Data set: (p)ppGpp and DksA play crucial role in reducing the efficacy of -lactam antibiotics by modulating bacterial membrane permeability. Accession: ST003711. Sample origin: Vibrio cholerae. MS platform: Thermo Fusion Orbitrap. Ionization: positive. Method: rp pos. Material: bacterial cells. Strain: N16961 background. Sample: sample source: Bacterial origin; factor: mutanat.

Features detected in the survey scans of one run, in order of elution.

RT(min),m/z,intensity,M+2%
5.66,222.1489,6.4e3,-
5.66,163.0183,5.2e3,-
5.66,243.2319,5.2e3,-
5.66,241.9541,4.3e3,-
5.66,239.0762,4.1e3,-
5.69,174.0220,3.9e4,-
5.69,237.0793,3.4e4,-
5.69,332.1817,2.4e4,-
5.69,91.0391,9.7e3,-
5.69,299.0794,7.7e3,-
5.69,256.0929,7.2e3,-
5.69,280.0968,5.8e3,-
5.69,608.6692,5.1e3,-
5.69,431.0860,4.2e3,-
5.72,181.0287,2.3e4,-
5.72,141.0910,1.8e4,-
5.72,792.0808,1.7e4,-
5.72,171.0628,1.7e4,-
5.72,196.0039,1.6e4,-
5.72,856.3681,1.5e4,-
5.72,185.0807,1.3e4,-
5.72,298.0821,8.2e3,-
5.72,152.9693,6.2e3,-
5.72,168.0080,5.5e3,-
5.72,356.0696,5.5e3,-
5.75,351.6276,4.2e4,-
5.75,121.0077,3.3e4,-
5.75,362.1923,2.3e4,-
5.75,149.9974,9.9e3,-
5.75,117.1023,5.1e3,-
5.75,191.1794,4.6e3,-
5.78,153.0339,2.5e4,-
5.78,135.0233,9.9e3,-
5.78,154.9557,5.4e3,-
5.78,115.0377,5.3e3,-
5.78,250.1035,4.7e3,-
5.78,179.1056,4.6e3,-
5.81,316.2119,3.0e4,-
5.81,173.1172,1.2e4,-
5.81,242.2196,5.3e3,-
5.81,95.0605,4.8e3,-
5.84,556.8235,1.9e4,-
5.84,113.0598,1.8e4,-
5.84,225.1823,1.1e4,-
5.84,235.2462,6.8e3,-
5.84,229.0682,6.5e3,-
5.84,110.1046,6.2e3,-
5.84,520.1391,5.4e3,-
5.84,165.1387,5.0e3,-
5.86,302.2074,2.9e4,-
5.86,102.0915,2.9e4,-
5.86,474.2559,2.4e4,-
5.86,343.7079,2.2e4,-
5.86,139.0182,2.0e4,-
5.86,359.2654,1.8e4,-
5.86,288.1919,6.1e3,-
5.86,72.0809,5.5e3,-
5.86,255.1956,5.4e3,-
5.86,152.0165,4.3e3,-
5.86,417.5496,4.2e3,-
5.86,131.9614,4.0e3,-
5.89,130.1591,1.4e4,-
5.89,358.1973,9.7e3,-
5.89,286.1763,9.0e3,-
5.89,237.1852,7.7e3,-
5.89,343.1985,6.3e3,-
5.89,139.1392,4.6e3,-
5.92,394.1974,3.1e4,-
5.92,148.9758,2.8e4,-
5.92,165.0910,1.5e4,-
5.92,163.1482,5.2e3,-
5.92,225.1478,4.5e3,-
5.92,105.0398,4.3e3,-
5.92,144.1101,3.8e3,-
5.92,129.0659,3.2e3,-
5.95,203.0163,8.6e3,-
5.98,217.1798,2.7e4,-
5.98,333.3000,1.1e4,-
5.98,431.2500,8.8e3,-
5.98,195.1228,7.5e3,-
5.98,284.9286,5.8e3,-
5.98,215.2006,4.1e3,-
6.01,591.2986,2.8e4,-
6.01,330.2024,9.4e3,-
6.01,128.0707,8.1e3,-
6.01,164.9796,6.0e3,-
6.01,279.2724,4.4e3,-
6.01,176.9845,4.2e3,-
6.01,185.0057,4.0e3,-
6.04,405.5650,9.3e3,-
6.04,181.0836,4.8e3,-
6.04,251.2007,4.5e3,-
6.04,241.9541,4.4e3,-
6.04,281.0512,3.7e3,-
6.04,191.1795,3.7e3,-
6.07,162.9914,4.3e4,-
6.07,300.2004,2.1e4,-
6.07,374.2288,1.1e4,-
6.07,227.1755,7.1e3,-
6.07,173.0803,6.0e3,-
